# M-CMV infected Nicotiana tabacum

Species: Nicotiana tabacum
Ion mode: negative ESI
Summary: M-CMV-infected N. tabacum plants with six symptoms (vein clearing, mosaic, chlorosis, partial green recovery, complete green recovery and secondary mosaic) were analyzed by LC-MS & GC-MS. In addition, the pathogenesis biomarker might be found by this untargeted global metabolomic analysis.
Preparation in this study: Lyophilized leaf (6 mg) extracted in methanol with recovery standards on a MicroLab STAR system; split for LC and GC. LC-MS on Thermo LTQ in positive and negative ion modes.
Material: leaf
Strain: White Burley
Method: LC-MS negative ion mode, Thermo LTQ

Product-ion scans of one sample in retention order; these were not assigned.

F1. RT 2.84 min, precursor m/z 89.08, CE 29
VS (> 70 %): [88.70]
W (≤ 10 %): [58.92, 70.89]

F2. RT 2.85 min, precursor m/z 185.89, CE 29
VS (> 70 %): [166.91]
S (30–70 %): [91.89, 123.89, 146.91, 147.91, 166.03, 168.08]
M (10–30 %): [90.83, 92.81, 115.96, 116.96, 121.88, 122.96, 124.92, 134.96, 140.97, 148.83, 154.02, 186.01]
W (≤ 10 %): [93.98, 133.67, 145.84]

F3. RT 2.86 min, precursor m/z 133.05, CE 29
VS (> 70 %): [132.92]
W (≤ 10 %): [86.88, 88.87, 114.79]

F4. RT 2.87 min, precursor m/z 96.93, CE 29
VS (> 70 %): [96.76]
W (≤ 10 %): [52.07, 52.76]

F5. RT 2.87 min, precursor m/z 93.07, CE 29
VS (> 70 %): [92.74]
W (≤ 10 %): [61.89, 72.88]

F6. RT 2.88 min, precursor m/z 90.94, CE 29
VS (> 70 %): [90.88]
W (≤ 10 %): [89.25]

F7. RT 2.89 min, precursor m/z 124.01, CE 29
VS (> 70 %): [61.76]
S (30–70 %): [79.58]
M (10–30 %): [123.84]
W (≤ 10 %): [91.74, 92.87, 103.74, 104.96]

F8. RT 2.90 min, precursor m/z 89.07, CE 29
VS (> 70 %): [88.80]
M (10–30 %): [87.92]

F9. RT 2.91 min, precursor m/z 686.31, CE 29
VS (> 70 %): [654.38]
M (10–30 %): [655.35]
W (≤ 10 %): [610.30]

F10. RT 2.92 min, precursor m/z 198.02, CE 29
VS (> 70 %): [180.88]
W (≤ 10 %): [198.03]

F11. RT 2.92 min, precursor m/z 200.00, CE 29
VS (> 70 %): [182.91]
M (10–30 %): [181.89]
W (≤ 10 %): [71.89, 200.01]

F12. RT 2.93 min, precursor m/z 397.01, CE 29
VS (> 70 %): [198.11]
W (≤ 10 %): [180.99]

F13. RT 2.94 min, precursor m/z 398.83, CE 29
VS (> 70 %): [197.98]
S (30–70 %): [198.97, 200.07]

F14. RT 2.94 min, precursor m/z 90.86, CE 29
VS (> 70 %): [90.75]
M (10–30 %): [90.03]

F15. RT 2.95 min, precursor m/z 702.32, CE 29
VS (> 70 %): [626.32, 670.32]
S (30–70 %): [519.35, 671.41, 684.33]
M (10–30 %): [487.20, 627.33, 685.45]
W (≤ 10 %): [488.27, 517.31, 520.35, 582.42, 608.38, 640.24, 641.34, 652.21, 658.36]

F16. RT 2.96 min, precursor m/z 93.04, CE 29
VS (> 70 %): [92.80]
W (≤ 10 %): [59.04, 60.94, 61.99, 72.90]

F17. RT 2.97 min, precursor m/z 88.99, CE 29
VS (> 70 %): [88.73]
W (≤ 10 %): [58.93]

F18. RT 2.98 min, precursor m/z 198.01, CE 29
VS (> 70 %): [180.81]
W (≤ 10 %): [181.91]

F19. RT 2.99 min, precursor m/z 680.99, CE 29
VS (> 70 %): [519.13]
M (10–30 %): [357.11]

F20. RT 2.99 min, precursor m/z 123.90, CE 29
VS (> 70 %): [61.77, 79.73]
M (10–30 %): [79.09, 104.86, 123.85]
W (≤ 10 %): [90.55, 91.81, 92.76, 103.89, 105.90]

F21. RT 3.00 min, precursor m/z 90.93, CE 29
VS (> 70 %): [90.71]
W (≤ 10 %): [58.94, 72.91]

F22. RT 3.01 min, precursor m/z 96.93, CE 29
VS (> 70 %): [96.79]
W (≤ 10 %): [52.71]

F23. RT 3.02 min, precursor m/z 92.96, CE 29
VS (> 70 %): [92.75]
W (≤ 10 %): [60.94, 61.95, 73.96]

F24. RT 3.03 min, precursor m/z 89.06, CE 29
VS (> 70 %): [88.75]
W (≤ 10 %): [58.89]

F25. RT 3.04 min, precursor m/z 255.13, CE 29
VS (> 70 %): [240.02]
S (30–70 %): [255.10]
M (10–30 %): [212.00, 241.09]
W (≤ 10 %): [211.16, 213.02, 237.18]

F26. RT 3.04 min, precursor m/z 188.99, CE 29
VS (> 70 %): [144.85]
W (≤ 10 %): [145.76]

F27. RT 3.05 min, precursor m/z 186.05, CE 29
VS (> 70 %): [166.91]
S (30–70 %): [123.89, 124.89, 140.93, 146.86, 147.77, 166.01, 168.00]
M (10–30 %): [90.84, 91.84, 92.84, 116.00, 116.99, 121.83, 122.81, 145.74, 148.83, 154.11, 154.98, 169.04]
W (≤ 10 %): [89.80, 134.74]

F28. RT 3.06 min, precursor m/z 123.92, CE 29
VS (> 70 %): [61.77]
S (30–70 %): [79.60]
M (10–30 %): [104.67, 123.94]
W (≤ 10 %): [78.84, 92.86, 103.96]

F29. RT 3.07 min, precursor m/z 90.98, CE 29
VS (> 70 %): [90.91]
M (10–30 %): [89.94]

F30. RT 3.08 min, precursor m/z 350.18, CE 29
VS (> 70 %): [178.91]
M (10–30 %): [112.84, 118.90, 143.00, 160.87, 169.98]
W (≤ 10 %): [124.89, 130.89, 148.72, 331.06]

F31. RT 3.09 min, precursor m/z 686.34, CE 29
VS (> 70 %): [654.37]
M (10–30 %): [655.34]
W (≤ 10 %): [610.39]

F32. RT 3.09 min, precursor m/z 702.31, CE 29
VS (> 70 %): [626.39, 670.27]
S (30–70 %): [487.18, 684.31]
M (10–30 %): [519.29, 627.34, 671.34, 685.35]
W (≤ 10 %): [488.22, 517.34, 520.36, 582.35, 608.42, 640.27, 652.24, 658.41]

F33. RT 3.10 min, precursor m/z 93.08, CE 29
VS (> 70 %): [92.79]
W (≤ 10 %): [72.89]

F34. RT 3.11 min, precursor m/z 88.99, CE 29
VS (> 70 %): [88.83]
M (10–30 %): [87.98]

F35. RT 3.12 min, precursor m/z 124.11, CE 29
VS (> 70 %): [61.65]
S (30–70 %): [79.81]
M (10–30 %): [79.15, 123.80]
W (≤ 10 %): [91.82, 104.04, 104.96, 105.89]

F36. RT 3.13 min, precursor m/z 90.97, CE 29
VS (> 70 %): [90.80]
W (≤ 10 %): [75.91, 88.87]

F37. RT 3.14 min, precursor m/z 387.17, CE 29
VS (> 70 %): [160.88]
S (30–70 %): [178.91, 206.97, 224.99]
M (10–30 %): [142.73]
W (≤ 10 %): [112.86, 118.88, 122.84, 149.00, 158.83, 189.09, 206.35, 329.04, 369.17]

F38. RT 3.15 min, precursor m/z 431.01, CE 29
VS (> 70 %): [387.12]
S (30–70 %): [385.14]
W (≤ 10 %): [149.05, 243.83, 257.24, 266.12, 289.35, 290.16, 302.34, 310.16, 333.83, 341.37, 355.28, 368.51, 369.42, 399.26, 402.41, 413.15, 415.05, 416.16]

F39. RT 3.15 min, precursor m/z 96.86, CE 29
VS (> 70 %): [96.70]
W (≤ 10 %): [52.74]

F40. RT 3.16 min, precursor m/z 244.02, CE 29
VS (> 70 %): [226.86]
W (≤ 10 %): [225.87, 227.90]

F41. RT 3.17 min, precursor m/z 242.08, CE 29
VS (> 70 %): [224.92]
W (≤ 10 %): [225.91]

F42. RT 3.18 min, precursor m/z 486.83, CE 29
VS (> 70 %): [242.02, 243.98]
M (10–30 %): [243.20]
W (≤ 10 %): [224.94, 226.99]

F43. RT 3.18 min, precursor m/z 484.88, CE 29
VS (> 70 %): [241.84]
W (≤ 10 %): [224.91]

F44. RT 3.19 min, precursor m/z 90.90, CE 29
VS (> 70 %): [90.80]
W (≤ 10 %): [71.88, 88.94]

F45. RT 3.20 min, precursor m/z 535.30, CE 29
VS (> 70 %): [503.31]
M (10–30 %): [504.26]
W (≤ 10 %): [435.08, 517.23]

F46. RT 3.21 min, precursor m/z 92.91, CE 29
VS (> 70 %): [92.78]
W (≤ 10 %): [73.89]

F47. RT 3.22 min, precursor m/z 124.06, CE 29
VS (> 70 %): [61.75, 79.65]
M (10–30 %): [104.92, 123.88]
W (≤ 10 %): [59.76, 91.74, 92.74, 103.78, 105.87]

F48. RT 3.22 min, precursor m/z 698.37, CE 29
VS (> 70 %): [666.39]
S (30–70 %): [667.34]

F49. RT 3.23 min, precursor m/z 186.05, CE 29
VS (> 70 %): [166.91]
S (30–70 %): [123.91, 124.89, 146.97, 147.87, 165.84, 167.83]
M (10–30 %): [90.86, 91.83, 92.80, 121.91, 122.84, 140.41, 141.08, 145.79, 148.93]
W (≤ 10 %): [115.00, 115.91, 135.79, 154.93, 156.04, 186.06]

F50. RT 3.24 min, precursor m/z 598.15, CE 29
VS (> 70 %): [535.30]
W (≤ 10 %): [536.27]

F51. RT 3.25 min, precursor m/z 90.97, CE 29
VS (> 70 %): [90.63]
W (≤ 10 %): [72.88, 75.92]

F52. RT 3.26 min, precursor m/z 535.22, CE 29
VS (> 70 %): [503.18]
W (≤ 10 %): [373.25, 435.19, 504.16, 517.20]

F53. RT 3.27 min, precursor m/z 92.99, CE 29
VS (> 70 %): [92.78]
W (≤ 10 %): [71.97]

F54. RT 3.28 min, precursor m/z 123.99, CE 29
VS (> 70 %): [61.65, 79.76]
S (30–70 %): [123.91]
M (10–30 %): [79.11, 104.88]
W (≤ 10 %): [59.83, 91.82, 104.01]

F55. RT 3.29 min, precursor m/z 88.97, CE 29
VS (> 70 %): [88.88]
M (10–30 %): [87.82]

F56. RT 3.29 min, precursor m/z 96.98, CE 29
VS (> 70 %): [96.73]
W (≤ 10 %): [52.74]

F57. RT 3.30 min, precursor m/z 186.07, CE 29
VS (> 70 %): [166.86]
S (30–70 %): [123.85, 147.12, 167.92]
M (10–30 %): [88.88, 89.80, 90.90, 91.95, 92.87, 115.88, 122.90, 124.82, 140.95, 147.98, 149.01, 165.84, 186.12]
W (≤ 10 %): [116.89, 122.05, 140.15, 146.04, 154.87]

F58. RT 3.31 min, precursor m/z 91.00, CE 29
VS (> 70 %): [90.79]
W (≤ 10 %): [70.95]

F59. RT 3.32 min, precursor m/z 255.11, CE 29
VS (> 70 %): [255.35]
M (10–30 %): [211.08, 212.08, 226.13, 237.00, 238.06, 240.04]
W (≤ 10 %): [134.22, 152.89, 155.05, 159.15, 167.00, 193.09, 194.01, 195.21, 201.20, 209.83, 213.83, 219.33, 222.72, 234.01, 241.13]

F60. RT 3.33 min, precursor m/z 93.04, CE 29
VS (> 70 %): [92.75]
W (≤ 10 %): [61.90]

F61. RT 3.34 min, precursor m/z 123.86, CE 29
VS (> 70 %): [61.67]
S (30–70 %): [79.65]
M (10–30 %): [79.02, 123.82]
W (≤ 10 %): [91.64, 92.88, 104.03, 104.88]

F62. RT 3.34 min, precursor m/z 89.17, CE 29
VS (> 70 %): [70.91]
S (30–70 %): [58.90]
M (10–30 %): [75.93]

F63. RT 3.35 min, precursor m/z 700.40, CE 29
VS (> 70 %): [656.28]
S (30–70 %): [672.31, 682.15]
M (10–30 %): [606.22, 657.36, 673.36, 683.36]
W (≤ 10 %): [296.98, 426.27, 596.21, 607.27, 624.33, 628.45, 629.42, 638.37, 639.43, 640.40, 650.46, 654.36, 667.18, 668.34, 669.23]
